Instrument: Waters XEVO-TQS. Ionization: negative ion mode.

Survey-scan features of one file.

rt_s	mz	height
456	89.302	1.5e6
456	135.271	1.4e6
456	331.619	1.4e6
456	135.207	1.2e6
459	133.927	5.2e6
459	134.375	1.8e6
459	283.478	1.5e6
459	134.503	1.4e6
459	331.811	1.1e6
459	116.128	1.0e6
459	479.235	9.1e5
459	123.619	7.7e5
461	135.143	1.7e6
461	255.566	1.6e6
461	331.747	1.5e6
461	478.467	1.3e6
464	217.603	9.1e5
466	165.106	5.9e6
466	165.234	5.2e6
466	172.596	2.1e6
466	172.980	1.9e6
466	477.827	1.2e6
469	164.593	5.4e6
469	61.579	3.0e6
469	61.835	2.3e6
469	62.219	2.1e6
472	119.265	1.3e6
474	236.937	7.2e6
474	190.138	6.8e6
474	237.001	6.5e6
474	237.193	6.4e6
474	236.681	6.1e6
474	236.809	6.1e6
474	237.065	5.8e6
474	189.946	5.4e6
474	236.617	5.3e6
474	315.231	4.2e6
474	237.257	4.1e6
474	315.103	3.9e6
474	95.256	2.5e6
474	118.817	2.2e6
474	173.300	1.3e6
477	175.221	8.7e6
477	194.748	7.6e6
477	96.345	7.3e6
477	194.684	5.6e6
477	236.745	4.7e6
477	253.005	3.2e6
477	252.685	3.2e6
477	175.285	2.7e6
477	252.877	2.6e6
477	252.813	2.5e6
477	253.133	2.3e6
477	216.386	2.3e6
477	253.261	2.1e6
480	236.489	4.2e6
480	236.553	4.2e6
480	119.073	2.9e6
480	118.945	2.0e6
480	253.197	1.5e6
480	282.646	1.1e6
482	164.786	6.2e6
482	164.722	6.0e6
482	165.170	5.6e6
482	120.802	3.9e6
482	120.866	3.4e6
482	120.674	3.4e6
482	61.899	2.9e6
482	141.097	2.9e6
482	62.091	2.1e6
482	118.881	1.8e6
485	450.237	3.4e6
485	308.765	1.4e6
488	195.196	8.4e6
488	314.975	5.1e6
488	314.718	4.0e6
488	314.398	3.8e6
488	278.933	3.3e6
488	278.997	2.9e6
488	278.869	2.9e6
488	278.677	2.8e6
488	278.805	2.5e6
488	198.973	2.0e6
488	158.960	1.8e6
490	235.656	7.7e6
490	174.645	7.6e6
490	235.848	7.5e6
490	174.709	6.8e6
490	236.232	6.7e6
490	236.873	5.3e6
490	254.606	5.0e6
490	255.054	4.7e6
490	254.670	4.5e6
490	254.734	4.4e6
490	174.581	4.1e6
490	254.414	4.0e6
490	254.542	3.8e6
490	232.903	3.6e6
490	233.160	3.6e6
490	232.967	3.5e6
490	236.425	2.6e6
490	199.037	2.6e6
490	314.526	2.6e6
490	314.654	2.5e6
490	234.760	2.4e6
490	254.478	2.3e6
490	254.350	1.8e6
490	297.114	1.3e6
493	467.073	9.1e6
493	466.433	8.8e6
493	466.817	8.3e6
493	466.689	8.3e6
493	467.009	8.2e6
493	466.561	7.4e6
493	466.881	7.1e6
493	175.029	6.3e6
493	466.497	6.1e6
493	210.753	5.3e6
493	174.837	5.2e6
493	174.517	4.8e6
493	254.990	4.7e6
493	467.265	4.6e6
493	466.369	4.4e6
493	467.137	4.2e6
493	254.798	4.1e6
493	467.201	3.5e6
493	466.305	3.4e6
493	174.389	2.7e6
493	198.525	2.3e6
493	135.975	1.3e6
495	466.945	6.8e6
495	174.773	5.4e6
495	233.031	3.5e6
495	233.224	3.0e6
495	232.519	2.9e6
495	467.393	2.6e6
495	232.711	2.4e6
495	232.455	2.3e6
495	253.069	2.1e6
495	293.017	2.0e6
495	172.020	2.0e6
495	198.205	1.8e6
495	197.949	1.7e6
495	233.288	1.4e6
495	449.853	1.1e6
498	210.817	7.0e6
498	117.153	6.2e6
498	116.897	5.2e6
498	116.769	5.1e6
498	116.961	5.1e6
498	116.833	4.9e6
498	117.089	4.4e6
498	117.025	3.8e6
498	234.632	3.1e6
498	232.583	2.6e6
498	211.649	2.0e6
498	234.568	2.0e6
498	224.581	1.5e6
501	210.945	6.8e6
501	210.881	6.7e6
501	211.009	6.4e6
501	197.308	6.1e6
501	210.689	5.7e6
501	196.348	5.0e6
501	211.137	4.7e6
501	211.329	4.1e6
501	210.625	4.1e6
501	211.265	3.8e6
501	210.561	3.5e6
501	210.497	3.5e6
501	314.590	2.8e6
501	211.777	2.6e6
501	198.909	2.4e6
501	197.692	2.4e6
501	197.628	2.2e6
501	274.708	2.1e6
501	253.133	1.9e6
501	197.500	1.8e6
501	198.141	1.5e6
501	155.118	1.5e6
501	450.302	1.3e6
501	118.625	1.2e6
503	195.068	6.7e6
503	211.073	6.6e6
503	211.201	5.2e6
503	232.839	2.9e6
503	233.096	2.8e6
503	210.433	2.7e6
503	211.585	2.6e6
503	211.713	2.5e6
503	211.393	2.5e6
503	234.952	2.4e6
503	197.756	2.3e6
503	234.888	2.3e6
503	252.941	2.2e6
503	253.197	2.2e6
503	297.050	2.0e6
503	198.013	1.8e6
503	274.836	1.8e6
503	224.837	1.8e6
503	466.241	1.7e6
503	274.452	1.7e6
503	233.352	1.6e6
503	309.085	1.6e6
503	211.521	1.6e6
506	189.690	8.6e6
506	190.202	8.5e6
506	194.876	8.2e6
506	190.906	7.9e6
506	194.748	7.6e6
506	194.812	7.1e6
506	190.330	6.9e6
506	189.562	6.8e6
506	195.132	6.5e6
506	195.004	6.4e6
506	194.427	5.6e6
506	190.394	4.7e6
506	235.016	3.2e6
506	195.324	3.2e6
506	232.775	3.1e6
506	232.647	3.0e6
506	292.953	2.9e6
506	235.080	2.7e6
506	195.900	2.7e6
506	197.821	2.4e6
506	198.077	2.1e6
506	189.370	2.1e6
506	189.434	2.1e6
506	235.144	2.0e6
506	294.681	1.8e6
506	111.006	1.8e6
506	307.036	1.8e6
506	171.700	1.7e6
506	294.425	1.6e6
506	283.542	1.5e6
506	111.134	1.4e6
506	185.144	1.3e6
506	338.789	1.3e6
509	189.946	8.5e6
509	190.266	8.1e6
509	133.223	7.1e6
509	165.042	5.4e6
509	133.351	4.6e6
509	293.465	2.8e6
509	292.889	2.5e6
509	120.930	2.4e6
509	294.809	2.3e6
509	195.836	2.1e6
509	294.937	2.0e6
509	292.825	2.0e6
509	234.696	2.0e6
509	120.738	1.9e6
509	171.892	1.8e6
509	293.273	1.5e6
509	172.148	1.2e6
509	235.208	1.2e6
511	189.626	7.4e6
511	191.098	7.0e6
511	190.714	6.4e6
511	190.586	5.4e6
511	189.498	4.9e6
511	164.978	4.8e6
511	121.122	2.8e6
511	110.750	2.0e6
511	171.764	1.8e6
511	196.092	1.8e6
511	184.824	1.5e6
511	478.147	1.5e6
514	190.842	9.3e6
514	190.970	8.6e6
514	190.522	6.0e6
514	194.491	5.8e6
514	190.650	5.6e6
514	194.555	5.5e6
514	237.129	3.8e6
514	295.001	2.1e6
514	195.964	2.0e6
514	132.390	1.7e6
514	195.580	1.6e6
514	308.573	1.6e6
514	252.749	1.5e6
517	264.657	9.3e6
517	264.977	8.8e6
517	265.233	8.0e6
517	265.297	7.9e6
517	190.778	7.8e6
517	265.169	7.8e6
517	264.593	7.7e6
517	264.913	7.5e6
517	264.529	7.4e6
517	265.105	7.4e6
517	194.619	7.2e6
517	191.290	4.8e6
517	190.458	4.4e6
517	265.361	3.7e6
517	265.425	2.4e6
517	121.186	2.4e6
517	128.101	1.9e6
517	196.028	1.5e6
517	294.489	1.5e6
517	309.021	1.4e6
517	309.149	1.2e6
519	194.299	2.2e6
519	111.198	1.9e6
519	294.873	1.8e6
519	478.659	1.2e6
519	478.275	1.0e6
522	164.850	6.3e6
522	134.823	1.4e6
522	295.193	1.2e6
524	191.162	7.4e6
524	191.034	7.4e6
524	120.802	2.4e6
524	120.546	1.9e6
524	250.573	9.2e5
527	191.354	2.5e6
527	128.037	2.1e6
527	127.909	1.8e6
527	450.814	1.6e6
527	127.845	1.6e6
527	133.415	1.5e6
530	191.226	5.9e6
530	165.298	3.3e6
530	116.576	3.3e6
530	128.165	1.7e6
530	120.610	1.6e6
530	232.583	1.3e6
530	252.877	1.1e6
532	209.152	1.7e6
532	127.781	1.5e6
532	216.835	1.4e6
532	164.401	1.3e6
535	164.465	2.6e6
535	137.128	2.0e6
535	254.606	1.6e6
535	136.872	1.5e6
535	134.951	1.4e6
535	216.707	1.0e6
538	208.960	2.3e6
538	141.033	2.0e6
538	209.088	1.9e6
538	208.576	1.5e6
538	251.085	1.4e6
538	198.781	1.4e6
538	195.644	1.3e6
538	200.894	1.1e6
538	217.219	1.1e6
540	154.670	2.1e6
540	140.777	1.7e6
540	286.679	1.2e6
540	272.723	1.2e6
543	136.744	2.5e6
543	208.640	2.4e6
543	208.832	1.7e6
543	155.246	1.7e6
543	209.024	1.7e6
543	134.887	1.6e6
543	265.425	1.5e6
543	250.893	1.4e6
543	158.832	9.0e5
545	172.980	5.4e6
545	173.044	4.2e6
545	172.660	3.6e6
545	154.926	2.6e6
545	154.990	2.6e6
545	154.862	2.4e6
545	208.512	2.0e6
545	272.851	1.8e6
545	208.768	1.8e6
545	293.337	1.3e6
545	209.216	1.2e6
545	251.149	1.1e6
545	172.340	1.1e6
545	136.616	9.7e5
548	172.724	3.4e6
548	154.606	3.4e6
548	173.236	2.9e6
548	154.798	2.8e6
548	210.497	2.0e6
548	208.704	1.7e6
548	208.448	1.3e6
548	121.314	1.2e6
551	194.363	3.4e6
551	232.839	2.1e6
551	116.512	1.4e6
551	195.900	1.2e6
553	173.108	3.7e6
553	116.897	3.0e6
553	232.455	2.1e6
553	286.871	7.2e5
556	208.896	2.8e6
556	196.540	9.7e5
559	173.172	4.4e6
559	172.532	3.7e6
559	286.487	1.9e6
559	96.921	1.8e6
559	232.903	1.3e6
559	292.633	1.3e6
559	286.359	1.2e6
559	117.281	1.2e6
